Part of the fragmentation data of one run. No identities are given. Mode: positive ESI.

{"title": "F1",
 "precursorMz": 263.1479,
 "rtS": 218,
 "m_z": [75.031,83.085,95.080,116.010,119.050,120.992,125.010,138.985,149.047,149.134,151.072,154.964,157.083,158.054,165.130,167.050,173.001,175.107,182.959,188.051,199.076,200.098,201.100,201.133,209.106,210.858,222.109,241.057,241.098,243.084,245.134,247.237,255.090,256.991,261.135,263.146],
 "intensity": [8.3,5.4,7.3,13.0,30.6,8.3,7.5,5.2,7.8,8.6,4.9,5.2,7.8,21.8,6.7,10.9,10.1,6.0,4.9,6.2,5.4,100.0,10.4,9.1,20.2,7.3,7.8,8.0,17.1,7.8,10.9,7.3,4.4,6.7,6.7,24.4]}

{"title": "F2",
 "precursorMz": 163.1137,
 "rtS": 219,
 "m_z": [75.025,84.962,85.102,86.004,95.008,103.058,107.030,107.950,116.966,127.091,131.085,137.054,138.054,146.017,149.067,151.046,155.976,163.113],
 "intensity": [33.3,44.9,43.5,47.8,50.7,37.7,66.7,27.5,95.7,65.2,36.2,72.5,42.0,37.7,100.0,49.3,29.0,73.9]}

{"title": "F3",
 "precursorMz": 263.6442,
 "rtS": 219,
 "m_z": [100.936,113.097,116.004,119.052,125.097,126.004,127.073,133.010,138.988,139.119,154.996,158.049,173.993,175.949,179.052,182.099,187.036,191.100,199.093,200.061,200.097,212.943,213.008,240.991,241.096,248.103,251.092,257.030,259.121,261.062],
 "intensity": [5.1,6.0,9.9,11.6,6.5,11.6,5.4,11.9,8.5,9.1,5.7,15.1,8.0,6.2,10.5,13.4,8.0,31.5,10.8,14.8,100.0,4.8,5.4,9.1,16.5,6.0,6.5,5.1,6.5,4.8]}

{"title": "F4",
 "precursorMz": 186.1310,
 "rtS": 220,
 "m_z": [75.026,93.038,121.069,127.094,145.103,163.115,164.117,181.125,182.126,186.131],
 "intensity": [11.0,4.1,3.1,12.6,16.4,100.0,8.0,53.9,3.9,27.1]}

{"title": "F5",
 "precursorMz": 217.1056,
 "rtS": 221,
 "m_z": [83.048,83.082,166.947,173.076,179.130,181.123,184.957,193.038,194.936,202.962,207.002,217.106],
 "intensity": [8.0,8.0,11.2,7.2,10.0,6.6,11.2,10.0,4.6,5.7,8.6,100.0]}

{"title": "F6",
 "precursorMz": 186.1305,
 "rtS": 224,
 "m_z": [75.027,79.021,93.036,121.068,127.094,145.105,163.115,164.121,181.125,182.125,186.129],
 "intensity": [3.2,6.3,4.1,4.1,10.3,14.3,100.0,6.0,49.7,6.3,21.1]}

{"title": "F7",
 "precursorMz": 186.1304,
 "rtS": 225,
 "m_z": [75.026,93.038,127.094,145.103,163.115,164.114,181.126,186.130],
 "intensity": [10.4,6.5,12.0,13.2,100.0,8.0,36.7,18.0]}

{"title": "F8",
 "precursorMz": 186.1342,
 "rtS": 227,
 "m_z": [79.020,93.037,107.052,127.093,128.094,145.104,163.115,164.117,181.125,182.128,186.131],
 "intensity": [4.7,18.4,3.2,12.3,4.7,4.5,100.0,7.5,23.0,4.0,21.1]}

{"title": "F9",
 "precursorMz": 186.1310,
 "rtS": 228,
 "m_z": [75.026,79.018,89.042,93.038,95.017,107.051,117.072,127.092,145.105,163.114,164.119,181.125,182.123,186.132],
 "intensity": [8.1,4.4,5.6,5.2,4.5,3.9,7.1,19.8,16.0,100.0,7.0,60.5,3.3,11.4]}

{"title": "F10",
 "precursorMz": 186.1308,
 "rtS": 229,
 "m_z": [75.026,93.037,99.062,107.052,127.095,145.104,157.103,163.115,164.120,181.126,186.131],
 "intensity": [9.9,8.4,3.3,3.7,17.0,14.3,3.4,100.0,6.0,46.9,20.1]}

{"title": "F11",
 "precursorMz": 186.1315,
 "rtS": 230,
 "m_z": [75.027,93.037,127.094,145.104,163.114,164.117,181.125,182.130,186.131],
 "intensity": [5.6,6.1,9.2,17.9,100.0,6.6,47.8,6.3,19.0]}

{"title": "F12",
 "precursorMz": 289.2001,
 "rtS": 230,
 "m_z": [75.030,81.071,121.015,122.017,124.087,137.008,139.019,153.001,155.019,171.013,172.014,173.010,173.030,190.028,209.068,211.070,223.120,224.117,225.106,227.044,233.811,239.113,240.114,254.145,271.063,272.247],
 "intensity": [3.7,3.4,18.8,4.6,4.1,30.0,8.4,20.6,29.3,100.0,12.7,5.8,4.6,3.1,3.8,3.6,45.8,19.4,3.5,3.3,5.2,27.3,8.5,3.3,3.1,6.0]}

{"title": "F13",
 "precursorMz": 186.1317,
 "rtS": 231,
 "m_z": [75.026,93.038,99.063,127.093,145.106,163.114,164.118,181.125,186.131],
 "intensity": [6.3,3.9,3.1,12.9,17.6,100.0,13.6,61.0,18.7]}

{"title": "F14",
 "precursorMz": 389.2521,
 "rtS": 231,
 "m_z": [95.048,115.120,117.054,131.017,137.055,151.118,155.124,169.142,171.010,172.994,196.990,200.001,206.089,207.048,208.109,214.996,231.171,235.205,242.106,247.927,254.933,260.197,279.151,279.980,283.099,298.233,299.101,317.991,321.230,338.097,343.029,367.122,367.187,387.231,387.286,389.250],
 "intensity": [2.6,3.1,4.2,2.8,3.4,5.7,3.5,3.1,3.2,2.7,4.3,2.7,2.8,2.8,2.8,5.5,3.1,4.3,3.9,4.4,4.6,3.2,4.4,3.0,3.8,4.9,3.4,3.1,3.2,3.8,2.7,3.1,6.9,29.5,3.9,100.0]}

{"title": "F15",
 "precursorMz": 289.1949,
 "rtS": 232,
 "m_z": [121.014,122.012,137.008,138.011,139.025,153.004,154.006,154.999,155.019,156.019,171.013,172.014,173.020,205.107,223.118,224.117,228.176,239.114,240.086,240.127,271.213],
 "intensity": [20.2,4.0,30.8,6.8,3.7,23.9,8.8,3.7,15.3,3.7,100.0,7.7,5.1,3.9,54.0,3.9,3.5,21.2,3.1,3.2,3.3]}

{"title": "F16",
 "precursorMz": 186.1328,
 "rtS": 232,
 "m_z": [75.025,79.021,93.036,107.052,127.094,145.104,163.115,164.115,181.126,182.126,186.132],
 "intensity": [7.3,7.3,5.7,4.6,13.5,17.6,100.0,8.5,53.5,3.6,26.6]}

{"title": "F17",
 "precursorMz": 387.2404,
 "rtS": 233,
 "m_z": [89.060,133.973,135.117,159.035,163.120,166.089,169.080,173.065,176.939,177.073,192.961,203.122,203.968,214.991,216.001,220.984,234.063,247.022,253.142,262.982,299.095,301.045,307.053,321.098,322.094,327.170,327.860,330.194,331.197,338.087,365.162,367.203,377.004,385.201,385.238,387.236],
 "intensity": [11.7,6.1,6.6,9.4,6.4,6.9,7.9,6.6,7.7,6.1,6.1,6.9,8.9,6.6,6.1,6.4,6.1,6.1,14.0,6.1,13.0,7.1,8.2,10.2,6.4,9.4,8.7,10.5,6.4,6.9,9.2,7.7,10.2,9.2,8.4,100.0]}

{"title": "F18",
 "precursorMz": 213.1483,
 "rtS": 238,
 "m_z": [84.961,93.069,95.043,113.063,135.083,165.981,167.109,167.140,171.084,178.093,191.949,192.955,194.015,195.122,197.011,200.102,207.054,209.104,213.148],
 "intensity": [6.2,13.7,4.7,9.7,5.2,4.2,8.2,4.7,6.0,4.2,6.2,7.7,8.2,17.7,9.2,6.7,6.5,6.2,100.0]}

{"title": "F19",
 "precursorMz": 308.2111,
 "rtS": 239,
 "m_z": [83.050,83.080,94.067,102.127,105.073,121.012,137.008,138.011,139.004,139.025,153.003,154.002,155.017,156.019,157.013,163.080,171.013,172.014,173.015,189.027,205.108,221.103,223.119,224.118,225.112,239.077,239.112,240.111,241.110,249.147,276.045,289.207,290.215,291.210,300.785,308.214],
 "intensity": [3.4,3.4,3.4,5.6,3.7,20.0,40.5,8.3,8.2,10.2,38.8,4.7,28.3,5.8,7.4,3.4,100.0,18.1,7.4,4.7,5.8,6.2,81.3,17.0,5.2,4.5,43.9,16.2,5.6,3.8,3.5,6.6,5.6,3.9,3.4,78.3]}

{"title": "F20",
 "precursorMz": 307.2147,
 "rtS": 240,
 "m_z": [97.058,117.993,121.015,137.009,138.016,139.017,153.004,154.007,154.999,155.017,157.844,171.014,172.015,181.089,189.021,204.939,205.104,214.183,221.103,221.989,223.119,224.117,235.136,239.058,239.112,240.117,241.116,263.022,271.172,289.201,303.920,307.212],
 "intensity": [1.9,1.8,14.0,22.1,3.2,2.2,10.9,4.2,2.6,11.7,3.8,51.5,5.6,2.0,2.4,1.8,1.6,1.8,2.3,1.8,29.1,6.6,1.9,1.6,17.8,6.5,3.1,2.2,1.7,2.8,1.6,100.0]}

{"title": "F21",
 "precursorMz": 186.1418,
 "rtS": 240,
 "m_z": [75.026,93.038,127.093,145.104,163.115,164.119,181.126],
 "intensity": [6.2,4.9,10.8,19.9,100.0,5.3,47.6]}

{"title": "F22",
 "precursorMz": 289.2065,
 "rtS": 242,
 "m_z": [85.027,97.103,118.998,121.014,137.007,138.987,139.024,152.985,153.003,155.019,156.020,171.014,172.013,173.011,190.029,221.100,223.118,224.118,227.196,229.086,239.113,240.107],
 "intensity": [3.0,3.0,5.8,6.8,51.9,3.2,4.0,5.9,38.5,25.6,4.0,100.0,19.6,12.0,3.6,4.1,47.6,12.2,3.5,3.3,41.4,4.3]}

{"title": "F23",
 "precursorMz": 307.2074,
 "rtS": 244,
 "m_z": [83.075,99.044,116.080,121.014,122.015,137.009,139.025,153.004,155.018,155.104,156.015,171.014,172.017,177.052,193.069,193.156,195.057,205.105,223.117,224.123,229.159,237.075,239.111,240.112,262.983,263.170,274.110,282.940,287.178,289.202,291.199,305.179,305.243,307.210],
 "intensity": [1.4,1.2,2.7,7.4,2.2,15.2,2.9,12.0,9.6,1.2,1.3,37.5,5.0,1.8,1.4,1.4,1.3,1.4,17.0,10.7,1.2,1.2,13.4,2.9,1.4,1.1,1.3,1.3,1.3,1.7,1.2,3.4,1.2,100.0]}

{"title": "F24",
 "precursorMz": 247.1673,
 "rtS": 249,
 "m_z": [84.959,107.062,113.094,124.086,125.090,129.092,148.084,154.990,157.009,168.992,174.995,190.117,200.009,229.074,243.100],
 "intensity": [5.8,5.1,5.3,100.0,17.7,6.3,11.1,6.1,4.8,6.3,7.7,4.4,4.8,5.3,8.7]}

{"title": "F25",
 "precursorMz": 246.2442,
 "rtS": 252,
 "m_z": [80.948,83.062,84.023,106.084,123.080,124.059,124.087,148.084,165.111,167.001,171.026,189.105,189.954,193.991,202.020,203.019,206.138,211.138,224.015,228.236,236.135,241.101,242.107,246.245],
 "intensity": [6.2,18.3,5.0,8.3,15.0,6.2,100.0,11.2,11.2,11.8,6.2,7.4,7.1,9.4,5.6,8.9,20.1,5.9,10.3,10.9,8.3,7.7,6.2,80.5]}

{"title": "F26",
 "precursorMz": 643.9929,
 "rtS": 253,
 "m_z": [115.951,133.104,137.002,150.999,163.023,175.006,196.941,227.007,245.098,247.159,255.087,257.134,287.944,315.095,318.181,320.837,323.146,335.258,344.058,382.995,403.311,417.045,419.984,425.284,440.773,451.016,474.083,477.246,492.992,504.315,521.475,527.110,563.990,567.305,577.497,628.375],
 "intensity": [65.4,50.0,61.5,55.8,50.0,44.2,42.3,36.5,57.7,42.3,42.3,48.1,59.6,53.8,44.2,38.5,42.3,50.0,36.5,40.4,50.0,48.1,48.1,42.3,38.5,78.8,55.8,40.4,100.0,36.5,50.0,42.3,42.3,38.5,38.5,40.4]}

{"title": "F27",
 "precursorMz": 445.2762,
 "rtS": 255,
 "m_z": [105.065,138.964,152.119,155.050,155.970,173.026,195.111,224.134,225.129,232.906,233.139,240.945,245.935,247.131,252.993,263.163,264.125,289.167,308.968,314.250,323.237,326.814,328.286,331.127,357.143,386.097,388.102,399.137,402.198,403.879,429.166,429.259,437.973,441.740,442.232,445.275],
 "intensity": [8.1,6.6,7.6,8.4,6.0,5.8,5.8,7.1,8.1,7.6,7.6,5.2,6.6,5.5,10.0,4.7,5.0,8.7,7.6,8.7,8.4,6.0,8.9,10.0,5.2,5.5,7.3,5.2,7.3,9.2,5.2,12.9,8.4,5.2,9.2,100.0]}

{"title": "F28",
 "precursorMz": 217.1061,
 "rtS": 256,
 "m_z": [118.922,126.967,134.963,141.126,166.944,199.095,202.027,217.106],
 "intensity": [5.8,6.4,10.8,5.8,6.1,5.2,6.4,100.0]}

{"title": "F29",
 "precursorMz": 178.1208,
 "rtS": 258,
 "m_z": [91.056,116.965,119.050,154.942,178.122],
 "intensity": [6.8,5.5,28.9,7.1,100.0]}

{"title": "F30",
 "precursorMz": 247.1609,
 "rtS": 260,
 "m_z": [88.073,107.060,109.098,120.084,124.087,125.083,130.997,132.963,148.088,159.070,165.114,182.073,204.182,206.153,228.232,247.164],
 "intensity": [5.7,8.5,4.0,3.6,100.0,4.9,4.0,5.3,8.9,4.0,6.9,7.1,6.7,7.1,5.3,13.4]}

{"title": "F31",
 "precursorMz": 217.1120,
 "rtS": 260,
 "m_z": [105.070,114.061,138.133,153.937,163.151,166.943,172.039,194.941,199.096,208.953,213.045],
 "intensity": [65.6,68.7,78.1,62.5,87.5,53.1,96.9,62.5,68.7,53.1,100.0]}

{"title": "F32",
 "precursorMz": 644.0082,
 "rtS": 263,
 "m_z": [133.084,173.093,246.092,261.106,264.074,278.132,287.144,329.117,362.994,363.061,367.429,379.145,381.017,417.179,429.227,435.072,442.931,447.077,466.001,470.060,473.386,480.222,480.427,481.165,488.881,551.023,565.131,565.233,591.139,595.994,599.000,618.983,627.315,637.884,642.330],
 "intensity": [70.8,58.5,56.1,78.0,51.2,48.8,58.5,100.0,39.0,46.4,63.4,53.7,53.7,80.5,68.3,48.8,51.2,68.3,95.1,58.5,61.0,43.9,39.0,43.9,53.7,73.2,46.4,46.4,87.8,46.4,53.7,48.8,53.7,61.0,39.0]}

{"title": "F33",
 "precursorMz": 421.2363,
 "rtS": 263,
 "m_z": [127.145,132.033,149.124,185.064,195.032,196.116,209.186,215.127,221.055,233.102,236.966,275.013,276.949,321.147,323.141,327.101,352.213,356.202,358.222,385.293,405.198,419.229,419.256,421.232],
 "intensity": [5.8,5.5,5.8,7.2,7.2,6.1,9.9,5.5,16.5,5.5,6.6,8.8,8.8,19.6,5.5,7.4,4.7,6.6,5.2,5.8,6.1,6.1,6.1,100.0]}

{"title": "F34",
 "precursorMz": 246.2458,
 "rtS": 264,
 "m_z": [124.086,125.089,128.055,133.033,150.976,175.093,186.082,208.171,228.020,228.221,235.967,241.104],
 "intensity": [100.0,10.4,7.9,5.7,5.4,5.4,7.4,5.4,6.9,5.9,6.9,5.2]}

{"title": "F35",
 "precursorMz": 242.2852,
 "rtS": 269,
 "m_z": [77.004,89.058,142.160,143.158,151.029,152.934,157.000,184.209,186.219,209.158,215.117,226.157,237.082,242.286],
 "intensity": [7.8,6.6,44.3,9.3,6.6,5.7,9.6,12.0,22.9,8.7,5.4,11.4,9.0,100.0]}

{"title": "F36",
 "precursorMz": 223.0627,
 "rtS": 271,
 "m_z": [81.034,125.021,135.046,163.079,172.104,178.126,189.041,195.122,200.990,205.155,205.194,207.047,209.023,219.133,223.059],
 "intensity": [24.1,15.7,38.0,25.0,44.4,21.3,23.1,20.4,14.8,27.8,19.4,30.6,40.7,14.8,100.0]}

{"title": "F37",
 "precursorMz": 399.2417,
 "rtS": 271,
 "m_z": [133.969,140.066,143.014,178.092,185.048,188.030,199.042,199.070,200.072,201.155,241.949,244.921,247.928,255.102,278.250,283.181,299.162,300.165,304.993,312.994,315.971,316.986,325.995,331.113,339.228,356.995,363.346,366.993,368.155,373.958,377.000,381.052,395.967,397.179,397.235,397.269],
 "intensity": [28.2,7.8,10.7,10.3,7.5,9.4,7.2,23.5,7.8,8.1,6.3,6.3,8.1,7.2,6.6,6.3,100.0,13.5,7.2,9.4,8.1,15.7,11.0,8.8,8.8,24.1,13.8,10.0,13.2,7.5,14.1,16.3,9.7,7.2,24.1,8.1]}

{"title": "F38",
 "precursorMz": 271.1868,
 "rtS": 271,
 "m_z": [156.973,182.963,202.215,219.006,228.862,234.953,237.192,252.234,253.169,253.218,254.256,255.079,260.945,271.188],
 "intensity": [8.0,7.4,5.6,6.2,6.5,9.9,7.1,10.2,7.1,4.9,7.1,6.8,7.7,100.0]}

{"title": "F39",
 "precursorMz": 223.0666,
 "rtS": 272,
 "m_z": [81.070,83.085,95.084,109.061,119.049,151.023,156.999,159.930,163.034,165.052,173.058,178.083,205.052,205.118,206.186,209.003,209.036,216.997,223.063],
 "intensity": [16.0,10.6,17.6,19.2,14.9,11.2,12.8,10.1,14.9,18.1,20.2,19.2,12.2,11.7,9.6,13.3,11.2,9.0,100.0]}

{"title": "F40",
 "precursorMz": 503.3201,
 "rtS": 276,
 "m_z": [97.027,131.076,139.087,172.080,207.046,229.925,241.926,266.059,285.154,320.019,322.066,335.004,359.059,368.160,378.860,385.267,411.339,418.688,423.872,427.966,429.001,433.183,434.802,438.245,441.061,458.332,459.065,460.910,464.897,470.261,483.346,494.221,500.360,501.020,501.255,503.315],
 "intensity": [3.6,10.9,3.9,4.1,3.9,5.0,4.8,9.1,5.9,4.1,5.9,5.0,6.4,8.2,5.7,4.3,5.2,4.8,4.8,4.3,4.8,5.5,7.5,5.0,5.7,4.3,8.2,4.6,4.6,4.3,10.0,4.8,6.8,4.8,4.6,100.0]}

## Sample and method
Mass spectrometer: maXis
Study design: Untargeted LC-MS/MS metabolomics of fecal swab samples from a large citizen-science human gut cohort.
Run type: blank
Study: AmericanGut3K dataset
Repository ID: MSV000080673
